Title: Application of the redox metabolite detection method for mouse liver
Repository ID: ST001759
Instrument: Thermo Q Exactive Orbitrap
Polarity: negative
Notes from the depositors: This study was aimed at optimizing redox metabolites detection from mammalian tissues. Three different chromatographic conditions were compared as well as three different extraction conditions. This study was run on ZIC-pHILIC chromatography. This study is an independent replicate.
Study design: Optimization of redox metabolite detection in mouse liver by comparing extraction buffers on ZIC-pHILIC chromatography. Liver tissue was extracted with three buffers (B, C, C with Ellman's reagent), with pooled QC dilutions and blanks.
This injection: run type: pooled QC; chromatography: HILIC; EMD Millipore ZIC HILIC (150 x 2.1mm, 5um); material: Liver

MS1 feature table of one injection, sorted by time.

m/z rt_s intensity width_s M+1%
194.039 628 4.0e4 13 -
257.982 628 3.3e4 6 -
275.125 628 3.0e4 10 -
163.113 628 2.3e4 48 -
400.869 628 2.3e4 38 -
312.902 628 1.9e4 40 -
350.870 629 1.9e4 30 -
292.891 630 2.6e4 22 -
133.066 630 2.0e4 18 -
141.056 630 1.9e4 47 -
156.955 630 1.6e4 37 -
247.170 630 1.5e4 15 -
151.077 633 2.7e4 99 -
182.010 633 2.4e4 68 -
196.936 633 2.2e4 39 -
236.174 633 2.0e4 14 -
158.976 633 1.9e4 39 -
249.171 633 1.8e4 12 -
80.012 633 1.7e4 28 -
297.244 633 1.6e4 6 -
140.012 635 8.6e4 15 -
322.045 635 5.5e4 9 -
267.958 635 2.0e4 14 -
154.996 635 1.9e4 22 -
223.077 635 1.8e4 8 -
106.996 635 1.5e4 24 -
355.089 637 4.1e4 13 -
146.966 637 2.9e4 9 -
190.919 637 2.3e4 50 -
182.956 637 2.3e4 20 -
410.825 637 1.8e4 18 -
165.997 637 1.8e4 9 -
72.993 637 1.7e4 20 -
163.025 637 1.6e4 20 -
108.022 637 1.5e4 9 -
416.948 637 1.5e4 5 -
201.113 639 2.6e4 7 -
159.103 639 2.2e4 93 -
221.118 639 1.8e4 24 -
163.077 639 1.8e4 15 -
166.044 639 1.7e4 42 -
201.986 639 1.7e4 15 -
333.060 641 8.4e4 12 -
112.040 641 2.4e4 50 -
233.191 641 2.2e4 11 -
130.051 641 2.1e4 66 -
260.929 641 1.7e4 24 -
166.066 641 1.6e4 11 -
257.925 641 1.5e4 26 -
306.986 644 9.3e4 6 -
257.981 644 7.3e4 4 -
152.989 644 4.3e4 13 -
288.887 644 2.4e4 34 -
464.991 644 2.0e4 7 -
149.061 644 2.0e4 39 -
201.077 644 1.7e4 9 -
360.889 644 1.6e4 35 -
213.150 644 1.5e4 20 -
629.137 645 2.7e4 12 -
173.009 646 4.0e4 28 -
126.020 646 2.5e4 15 -
155.947 646 2.3e4 55 -
266.151 646 2.2e4 9 -
288.917 646 1.7e4 21 -
94.030 646 1.6e4 82 -
96.977 648 8.4e4 11 -
258.891 648 2.4e4 49 -
224.028 648 1.6e4 7 -
206.989 650 4.1e4 22 -
93.019 650 3.8e4 39 -
284.954 650 2.5e4 23 -
160.962 650 2.0e4 11 -
162.093 650 1.9e4 44 -
150.938 650 1.8e4 11 -
228.984 650 1.7e4 6 -
167.072 650 1.6e4 22 -
77.970 650 1.5e4 18 -
157.012 652 7.5e4 15 -
395.969 652 7.1e4 11 -
176.028 652 5.5e4 13 -
78.959 652 4.8e4 55 -
290.971 652 4.5e4 13 -
356.943 652 2.7e4 14 -
166.023 652 2.6e4 151 -
242.221 652 2.2e4 19 -
107.934 652 1.9e4 18 -
90.028 652 1.7e4 15 -
197.097 652 1.5e4 20 -
445.054 653 8.2e4 10 15
94.993 654 4.5e4 50 -
162.958 654 3.1e4 15 -
235.954 654 2.5e4 20 -
350.926 654 2.3e4 14 -
123.009 654 2.0e4 53 -
268.977 654 1.9e4 14 -
96.977 657 9.1e4 18 -
282.020 657 8.0e4 13 -
224.916 657 5.6e4 55 -
174.947 657 2.0e4 46 -
170.997 657 1.8e4 24 -
